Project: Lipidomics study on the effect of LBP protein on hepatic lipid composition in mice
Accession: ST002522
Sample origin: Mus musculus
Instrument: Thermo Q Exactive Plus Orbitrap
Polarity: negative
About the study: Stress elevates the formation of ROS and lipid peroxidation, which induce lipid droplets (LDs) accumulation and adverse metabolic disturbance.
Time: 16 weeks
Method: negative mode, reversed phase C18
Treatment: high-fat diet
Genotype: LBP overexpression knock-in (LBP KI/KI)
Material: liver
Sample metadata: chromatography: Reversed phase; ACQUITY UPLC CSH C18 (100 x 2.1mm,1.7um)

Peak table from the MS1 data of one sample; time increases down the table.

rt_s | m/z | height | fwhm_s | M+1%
747 | 207.9198 | 8.0e4 | 7 | -
747 | 973.5845 | 7.8e4 | 8 | 85
747 | 1013.6227 | 7.4e4 | 6 | -
747 | 298.2448 | 7.3e4 | 15 | -
747 | 335.8888 | 7.2e4 | 28 | -
747 | 699.4744 | 7.1e4 | 21 | -
747 | 1181.5458 | 7.1e4 | 7 | -
747 | 981.5483 | 6.8e4 | 5 | -
747 | 344.1332 | 6.7e4 | 21 | -
747 | 341.1065 | 6.4e4 | 21 | -
747 | 805.6184 | 6.1e4 | 12 | -
747 | 285.9065 | 6.0e4 | 12 | -
747 | 281.1739 | 5.6e4 | 26 | -
747 | 272.2295 | 5.3e4 | 98 | -
747 | 339.2518 | 5.1e4 | 33 | -
747 | 976.5819 | 5.1e4 | 5 | -
747 | 1307.5645 | 5.1e4 | 6 | -
747 | 213.1479 | 4.9e4 | 30 | -
747 | 1301.5462 | 4.9e4 | 8 | -
747 | 233.9286 | 4.8e4 | 54 | -
747 | 255.1219 | 4.7e4 | 44 | -
747 | 412.8497 | 4.3e4 | 83 | -
747 | 299.2207 | 4.2e4 | 37 | -
747 | 217.9961 | 4.1e4 | 12 | -
747 | 215.9857 | 3.9e4 | 14 | -
747 | 207.1009 | 3.8e4 | 68 | -
747 | 299.9585 | 3.6e4 | 16 | -
749 | 1171.5892 | 1.9e5 | 7 | 46
749 | 294.9513 | 1.4e5 | 237 | -
749 | 505.3291 | 1.3e5 | 19 | 35
749 | 214.9983 | 1.2e5 | 35 | -
749 | 491.3562 | 1.2e5 | 12 | 51
749 | 1113.5613 | 1.1e5 | 8 | 60
749 | 204.9385 | 1.1e5 | 15 | -
749 | 1165.5729 | 1.0e5 | 8 | 52
749 | 213.0134 | 8.9e4 | 19 | -
749 | 1093.5743 | 8.6e4 | 7 | 44
749 | 336.9395 | 7.2e4 | 230 | -
749 | 208.0631 | 7.1e4 | 11 | -
749 | 892.6154 | 6.5e4 | 7 | -
749 | 870.6631 | 6.2e4 | 6 | -
749 | 329.2312 | 6.0e4 | 15 | -
749 | 473.2796 | 5.7e4 | 8 | -
749 | 215.0632 | 5.1e4 | 29 | -
749 | 406.8779 | 5.1e4 | 37 | -
749 | 763.5723 | 5.0e4 | 15 | -
749 | 403.2619 | 5.0e4 | 45 | -
749 | 1041.5719 | 4.9e4 | 5 | -
749 | 691.5336 | 4.7e4 | 23 | -
749 | 380.2689 | 4.6e4 | 47 | -
750 | 709.5394 | 2.7e5 | 7 | 41
750 | 301.5442 | 1.2e5 | 7 | -
750 | 214.9507 | 5.9e4 | 59 | -
750 | 281.2103 | 4.1e4 | 59 | -
753 | 844.6473 | 1.3e5 | 7 | 53
753 | 834.6197 | 5.0e4 | 5 | -
756 | 763.6057 | 2.0e5 | 5 | 51
757 | 379.9191 | 4.0e4 | 234 | -
760 | 746.5672 | 7.0e4 | 7 | -
760 | 384.8724 | 3.9e4 | 77 | -
760 | 469.1074 | 3.6e4 | 14 | -
761 | 840.5695 | 9.9e4 | 7 | 42
761 | 498.9125 | 7.2e4 | 163 | -
761 | 460.8223 | 3.9e4 | 18 | -
761 | 318.9500 | 3.6e4 | 48 | -
761 | 712.8338 | 3.5e4 | 29 | -
762 | 682.5776 | 1.2e5 | 6 | -
762 | 430.9254 | 8.6e4 | 174 | -
762 | 508.8726 | 8.3e4 | 122 | -
762 | 576.8603 | 7.8e4 | 200 | -
762 | 798.5978 | 5.1e4 | 6 | -
762 | 332.8577 | 4.2e4 | 41 | -
762 | 244.8864 | 4.2e4 | 114 | -
764 | 322.9020 | 1.2e5 | 169 | -
764 | 527.4435 | 1.1e5 | 6 | -
764 | 782.8266 | 5.4e4 | 22 | -
764 | 939.6254 | 4.5e4 | 19 | 71
764 | 808.5283 | 4.4e4 | 10 | -
764 | 540.9008 | 3.7e4 | 29 | -
765 | 362.9386 | 1.8e5 | 239 | -
765 | 706.5561 | 7.8e4 | 6 | -
765 | 236.0134 | 4.8e4 | 157 | -
765 | 532.8644 | 4.4e4 | 28 | -
765 | 443.8284 | 3.6e4 | 18 | -
765 | 740.7793 | 3.6e4 | 22 | -
765 | 538.8567 | 3.5e4 | 22 | -
766 | 844.6401 | 1.9e5 | 7 | -
766 | 936.5755 | 1.7e5 | 7 | 42
766 | 922.6558 | 1.2e5 | 6 | 47
766 | 789.6215 | 7.7e4 | 8 | -
766 | 846.6381 | 6.8e4 | 7 | 67
766 | 1189.7580 | 5.5e4 | 30 | -
766 | 676.7933 | 3.7e4 | 17 | -
766 | 492.6141 | 3.6e4 | 18 | -
768 | 859.6861 | 1.9e5 | 7 | 50
768 | 526.8647 | 5.4e4 | 18 | 52
768 | 316.8849 | 4.6e4 | 47 | -
769 | 707.5909 | 2.2e5 | 6 | 42
771 | 964.6263 | 1.2e5 | 6 | -
771 | 845.6379 | 1.0e5 | 10 | -
771 | 488.8902 | 6.4e4 | 29 | -
771 | 728.8076 | 5.4e4 | 22 | -
771 | 594.8438 | 4.7e4 | 23 | -
771 | 730.8190 | 4.4e4 | 73 | -
771 | 312.8736 | 3.7e4 | 56 | -
771 | 682.8166 | 3.7e4 | 54 | -
771 | 380.8606 | 3.6e4 | 63 | -
772 | 833.6713 | 2.3e5 | 7 | 52
772 | 390.8897 | 9.5e4 | 220 | -
772 | 458.8775 | 5.4e4 | 126 | -
772 | 901.6576 | 4.9e4 | 7 | -
772 | 514.8168 | 3.9e4 | 22 | -
772 | 536.8199 | 3.7e4 | 21 | -
773 | 582.8776 | 2.2e5 | 171 | -
773 | 724.4529 | 8.2e4 | 6 | -
773 | 570.8345 | 4.6e4 | 55 | -
773 | 582.8057 | 3.8e4 | 56 | -
773 | 648.8505 | 3.6e4 | 55 | -
773 | 482.8721 | 3.6e4 | 26 | -
775 | 588.6880 | 1.5e5 | 26 | -
775 | 871.6874 | 5.6e4 | 6 | -
775 | 587.6874 | 5.6e4 | 25 | -
775 | 827.3863 | 4.5e4 | 22 | -
778 | 1092.2993 | 4.3e4 | 58 | -
778 | 446.8296 | 3.6e4 | 22 | -
779 | 877.6979 | 1.4e5 | 7 | 54
779 | 975.6293 | 5.7e4 | 7 | -
779 | 1059.5902 | 4.5e4 | 7 | -
779 | 254.9373 | 3.7e4 | 18 | -
780 | 1049.6324 | 2.5e5 | 8 | 56
780 | 835.6426 | 1.3e5 | 7 | 49
780 | 1117.6189 | 1.2e5 | 7 | 52
780 | 903.6299 | 1.1e5 | 5 | 67
780 | 1185.6070 | 7.8e4 | 7 | 58
780 | 971.6177 | 6.7e4 | 7 | -
780 | 1043.6152 | 5.8e4 | 5 | -
780 | 1039.6047 | 5.8e4 | 5 | -
780 | 1111.6007 | 4.4e4 | 8 | -
780 | 211.4180 | 4.0e4 | 5 | -
780 | 229.9356 | 3.7e4 | 15 | -
782 | 1253.5919 | 4.7e4 | 5 | -
783 | 566.8338 | 8.0e4 | 148 | -
783 | 395.9056 | 4.1e4 | 151 | -
784 | 858.6638 | 8.6e4 | 7 | -
786 | 1321.3203 | 1.3e5 | 5 | 111
786 | 223.0266 | 1.2e5 | 7 | -
786 | 1313.2912 | 9.3e4 | 5 | -
786 | 666.6006 | 8.7e4 | 7 | -
786 | 239.0580 | 8.3e4 | 5 | -
786 | 313.0765 | 5.8e4 | 5 | -
786 | 594.8412 | 3.7e4 | 15 | -
787 | 748.5074 | 8.3e4 | 7 | -
787 | 634.8873 | 4.0e4 | 65 | -
789 | 722.4919 | 2.4e5 | 7 | 45
789 | 588.6879 | 1.7e5 | 25 | -
789 | 640.5853 | 1.4e5 | 5 | -
789 | 719.4919 | 1.2e5 | 8 | 52
789 | 630.5566 | 7.4e4 | 5 | -
789 | 587.6872 | 6.5e4 | 25 | -
789 | 494.6145 | 4.1e4 | 26 | -
789 | 492.6141 | 4.1e4 | 12 | -
790 | 637.5861 | 4.8e4 | 10 | -
790 | 770.7957 | 3.8e4 | 54 | -
791 | 214.9524 | 4.6e4 | 36 | -
791 | 231.0030 | 3.6e4 | 51 | -
793 | 792.5338 | 2.6e5 | 7 | 46
793 | 710.6272 | 1.7e5 | 7 | 50
793 | 254.9151 | 1.6e5 | 173 | -
793 | 700.5980 | 9.1e4 | 7 | -
793 | 782.8272 | 4.6e4 | 33 | -
793 | 774.5226 | 3.7e4 | 8 | -
793 | 315.8313 | 3.5e4 | 10 | -
794 | 668.5723 | 2.7e5 | 6 | 52
794 | 695.5903 | 1.1e5 | 6 | -
794 | 214.9923 | 5.0e4 | 41 | -
794 | 514.8170 | 3.9e4 | 44 | -
795 | 684.6114 | 1.6e5 | 7 | 53
795 | 504.8618 | 1.3e5 | 171 | -
795 | 674.5821 | 1.3e5 | 6 | -
795 | 701.6010 | 8.0e4 | 8 | 34
795 | 802.8122 | 4.7e4 | 26 | -
795 | 460.8225 | 3.7e4 | 33 | -
795 | 587.2365 | 3.5e4 | 39 | -
797 | 385.9364 | 6.3e4 | 140 | -
797 | 790.5178 | 6.3e4 | 6 | -
797 | 265.9490 | 4.1e4 | 65 | -
797 | 594.8485 | 3.8e4 | 19 | -
798 | 642.5566 | 3.1e5 | 7 | 46
798 | 656.8105 | 6.0e4 | 22 | -
798 | 604.8068 | 3.8e4 | 22 | -
800 | 662.8316 | 5.9e4 | 70 | -
800 | 221.8406 | 3.5e4 | 74 | -
801 | 764.5019 | 1.8e5 | 7 | 55
801 | 672.5670 | 8.9e4 | 6 | -
801 | 692.8514 | 6.8e4 | 61 | -
801 | 827.3860 | 4.0e4 | 41 | -
801 | 614.8289 | 3.8e4 | 52 | -
801 | 526.8492 | 3.6e4 | 30 | -
802 | 682.5957 | 1.2e5 | 6 | -
802 | 924.5749 | 1.0e5 | 7 | -
802 | 874.6957 | 9.7e4 | 6 | -
802 | 910.6566 | 8.8e4 | 6 | -
802 | 526.8647 | 4.8e4 | 12 | -
802 | 454.8441 | 4.4e4 | 40 | -
802 | 750.8050 | 4.0e4 | 19 | -
802 | 527.8681 | 3.9e4 | 13 | -
802 | 264.9327 | 3.8e4 | 65 | -
804 | 832.6400 | 1.3e5 | 7 | -
804 | 847.6860 | 6.2e4 | 7 | -
805 | 678.6006 | 1.8e5 | 7 | -
805 | 668.5725 | 1.3e5 | 7 | -
805 | 776.8116 | 5.1e4 | 115 | -
805 | 686.8337 | 4.5e4 | 57 | -
806 | 1018.7363 | 7.8e4 | 7 | -
809 | 236.1036 | 4.9e4 | 15 | -
809 | 297.2051 | 3.7e4 | 77 | -
811 | 258.9141 | 1.9e5 | 239 | -
811 | 472.8306 | 1.3e5 | 6 | -
811 | 320.8842 | 1.2e5 | 248 | -
811 | 390.8674 | 9.5e4 | 7 | -
811 | 1005.6168 | 9.1e4 | 6 | 44
811 | 1073.6022 | 8.9e4 | 6 | -
811 | 540.8172 | 7.6e4 | 7 | -
811 | 262.8045 | 7.3e4 | 7 | -
811 | 799.6633 | 7.2e4 | 6 | -
811 | 660.8207 | 6.1e4 | 156 | -
811 | 272.8336 | 5.9e4 | 140 | -
811 | 493.2389 | 5.0e4 | 11 | -
811 | 264.7648 | 5.0e4 | 45 | -
811 | 1209.5782 | 4.7e4 | 6 | -
811 | 368.9056 | 4.6e4 | 145 | -
811 | 363.8736 | 4.0e4 | 11 | -
811 | 493.8498 | 3.8e4 | 67 | -
811 | 403.2618 | 3.6e4 | 34 | -
811 | 1080.6289 | 3.6e4 | 6 | -
812 | 849.6582 | 2.2e5 | 7 | 50
812 | 1131.6349 | 2.1e5 | 7 | 48
812 | 917.6456 | 1.7e5 | 8 | 41
812 | 985.6320 | 1.4e5 | 8 | 51
812 | 1199.6216 | 1.2e5 | 6 | 67
812 | 989.6425 | 1.0e5 | 6 | -
812 | 941.5928 | 9.0e4 | 6 | -
812 | 1053.6192 | 7.8e4 | 8 | 66
812 | 765.6197 | 7.1e4 | 4 | -
812 | 1057.6307 | 6.8e4 | 7 | -
812 | 1121.6033 | 6.8e4 | 7 | -
812 | 911.6525 | 5.6e4 | 15 | -
812 | 214.9218 | 5.4e4 | 6 | -
812 | 876.6770 | 4.8e4 | 6 | -
812 | 944.6603 | 4.5e4 | 8 | -
812 | 1012.6455 | 4.3e4 | 6 | -
812 | 1268.6095 | 3.8e4 | 6 | -
813 | 430.8591 | 4.1e4 | 72 | -
816 | 872.6797 | 9.8e4 | 7 | 74
816 | 214.9494 | 5.0e4 | 58 | -
816 | 230.0472 | 4.0e4 | 18 | -
817 | 363.9401 | 3.7e4 | 161 | -
817 | 356.9195 | 3.6e4 | 40 | -
819 | 618.8473 | 4.4e4 | 158 | -
820 | 578.8661 | 1.9e5 | 170 | -
820 | 594.8438 | 5.6e4 | 30 | -
820 | 604.8064 | 4.1e4 | 18 | -
822 | 368.8870 | 1.4e5 | 171 | -
822 | 300.9001 | 7.2e4 | 169 | -
822 | 589.8981 | 5.9e4 | 138 | -
822 | 537.8973 | 5.5e4 | 76 | -
822 | 434.8597 | 4.6e4 | 36 | -
822 | 215.0679 | 3.6e4 | 8 | -
823 | 598.8504 | 1.8e5 | 171 | -
823 | 634.8211 | 8.2e4 | 30 | -
823 | 498.8463 | 6.3e4 | 93 | -
823 | 698.7941 | 4.8e4 | 12 | -
823 | 380.8607 | 3.7e4 | 34 | -
823 | 394.8505 | 3.5e4 | 54 | -
824 | 223.0265 | 1.1e5 | 7 | -
824 | 724.8687 | 1.1e5 | 109 | -
824 | 604.8686 | 1.0e5 | 171 | -
824 | 592.8333 | 9.6e4 | 162 | -
824 | 494.6142 | 6.1e4 | 16 | -
824 | 786.8387 | 5.8e4 | 115 | -
824 | 341.2675 | 4.7e4 | 92 | -
824 | 215.0271 | 3.7e4 | 19 | -
826 | 760.6030 | 2.3e5 | 5 | 61
826 | 705.5931 | 1.7e5 | 7 | 58
826 | 436.8748 | 1.6e5 | 175 | -
826 | 400.9067 | 1.2e5 | 82 | -
826 | 708.8243 | 8.1e4 | 108 | -
826 | 644.8472 | 5.9e4 | 140 | -
826 | 760.8381 | 5.8e4 | 96 | -
826 | 702.8070 | 5.8e4 | 12 | -
826 | 275.1483 | 4.8e4 | 164 | -
826 | 540.9010 | 4.7e4 | 53 | -
826 | 312.8735 | 4.3e4 | 62 | -
826 | 728.8073 | 4.3e4 | 48 | -
826 | 630.8092 | 4.3e4 | 18 | -
826 | 658.8078 | 4.0e4 | 12 | -
826 | 323.9069 | 3.8e4 | 43 | -
826 | 301.5417 | 3.6e4 | 11 | -
826 | 303.1432 | 3.6e4 | 19 | -
827 | 780.5332 | 1.8e5 | 7 | -
827 | 666.8369 | 1.3e5 | 166 | -
827 | 698.6258 | 1.2e5 | 7 | 72
827 | 240.9269 | 7.7e4 | 175 | -
827 | 404.9267 | 7.0e4 | 71 | -
827 | 754.6519 | 6.1e4 | 10 | -
827 | 410.8621 | 5.3e4 | 55 | -
827 | 215.0656 | 5.3e4 | 73 | -
827 | 393.8913 | 5.2e4 | 43 | -
827 | 792.7883 | 4.4e4 | 45 | -
827 | 205.0238 | 4.4e4 | 63 | -
827 | 1092.2974 | 4.2e4 | 11 | -
827 | 459.8812 | 3.8e4 | 66 | -
827 | 264.9326 | 3.6e4 | 61 | -
828 | 316.8725 | 1.2e5 | 37 | -
828 | 520.8327 | 9.9e4 | 103 | -
828 | 472.8309 | 8.5e4 | 16 | -
828 | 714.8399 | 8.2e4 | 104 | -
828 | 392.8932 | 5.9e4 | 111 | -
828 | 836.5583 | 5.4e4 | 5 | -
828 | 476.7946 | 5.4e4 | 131 | -
828 | 527.8679 | 4.4e4 | 73 | -
828 | 299.2208 | 3.7e4 | 88 | -
828 | 332.8578 | 3.6e4 | 25 | -
828 | 639.8532 | 3.6e4 | 33 | -
830 | 530.8624 | 2.5e5 | 171 | -
830 | 679.5787 | 2.4e5 | 7 | 44
830 | 702.5196 | 1.1e5 | 7 | 57
830 | 572.8494 | 1.1e5 | 164 | -
830 | 453.9233 | 8.9e4 | 170 | -
830 | 734.8249 | 8.3e4 | 150 | -
830 | 620.5958 | 8.3e4 | 6 | -
830 | 317.9491 | 7.6e4 | 126 | -
830 | 686.8341 | 4.9e4 | 26 | -
830 | 802.8122 | 4.8e4 | 41 | -
830 | 314.9305 | 4.8e4 | 103 | -
830 | 352.9095 | 4.5e4 | 85 | -
830 | 682.8167 | 4.1e4 | 92 | -
830 | 216.0175 | 4.1e4 | 47 | -
831 | 656.8816 | 2.1e5 | 111 | -
831 | 700.5208 | 1.3e5 | 7 | -
831 | 524.8454 | 1.1e5 | 171 | -
831 | 624.8650 | 9.9e4 | 147 | -
831 | 873.7041 | 8.5e4 | 7 | -
831 | 386.8568 | 7.8e4 | 148 | -
831 | 580.8634 | 7.5e4 | 111 | -
831 | 420.9032 | 7.1e4 | 67 | -
831 | 765.5175 | 6.9e4 | 6 | -
831 | 534.8263 | 5.0e4 | 103 | -
831 | 318.8697 | 4.9e4 | 22 | -
831 | 550.8599 | 4.7e4 | 59 | -
831 | 492.8953 | 4.4e4 | 104 | -
831 | 253.1427 | 4.2e4 | 77 | -
831 | 400.8452 | 4.1e4 | 56 | -
831 | 523.0860 | 3.8e4 | 16 | -
831 | 716.8376 | 3.7e4 | 38 | -
831 | 207.1009 | 3.7e4 | 37 | -
831 | 494.8340 | 3.6e4 | 59 | -
831 | 464.8773 | 3.6e4 | 52 | -
833 | 846.6550 | 2.6e5 | 7 | 62
833 | 938.5910 | 1.6e5 | 7 | 56
833 | 536.8806 | 1.3e5 | 171 | -
833 | 924.6720 | 1.1e5 | 7 | 68
833 | 444.8881 | 1.0e5 | 107 | -
833 | 556.8777 | 8.8e4 | 108 | -
833 | 718.8514 | 8.8e4 | 81 | -
833 | 334.8954 | 5.5e4 | 52 | -
833 | 860.7733 | 4.7e4 | 12 | -
833 | 447.9060 | 4.6e4 | 90 | -
833 | 304.0007 | 4.0e4 | 19 | -
833 | 222.9818 | 3.9e4 | 18 | -
833 | 506.3326 | 3.6e4 | 48 | -
833 | 292.9849 | 3.6e4 | 28 | -
834 | 861.7013 | 1.0e5 | 5 | -
834 | 778.5182 | 9.8e4 | 7 | -
834 | 472.9139 | 5.1e4 | 53 | -
835 | 718.6084 | 4.0e4 | 5 | -
837 | 810.5443 | 7.4e4 | 8 | -
837 | 724.7993 | 5.6e4 | 120 | -
838 | 670.5781 | 1.9e5 | 7 | 50
838 | 660.5494 | 8.6e4 | 7 | -
841 | 691.5333 | 5.5e4 | 29 | -
841 | 215.0667 | 5.0e4 | 25 | -
841 | 522.8318 | 3.8e4 | 16 | -
841 | 770.7957 | 3.8e4 | 9 | -
841 | 728.8085 | 3.8e4 | 44 | -
841 | 941.6899 | 3.6e4 | 5 | -
842 | 650.8645 | 1.4e5 | 165 | -
842 | 226.9642 | 1.3e5 | 288 | -
842 | 873.7023 | 9.1e4 | 8 | -
842 | 614.8296 | 4.1e4 | 41 | -
843 | 672.8559 | 7.2e4 | 70 | -
843 | 430.8588 | 4.1e4 | 75 | -
843 | 460.3278 | 3.9e4 | 56 | -
843 | 292.0428 | 3.5e4 | 37 | -
845 | 692.5362 | 3.9e4 | 15 | -
845 | 642.8346 | 3.9e4 | 30 | -
845 | 273.1326 | 3.6e4 | 22 | -
846 | 468.8936 | 1.6e5 | 170 | -
846 | 512.8754 | 1.0e5 | 87 | -
846 | 521.9102 | 6.2e4 | 147 | -
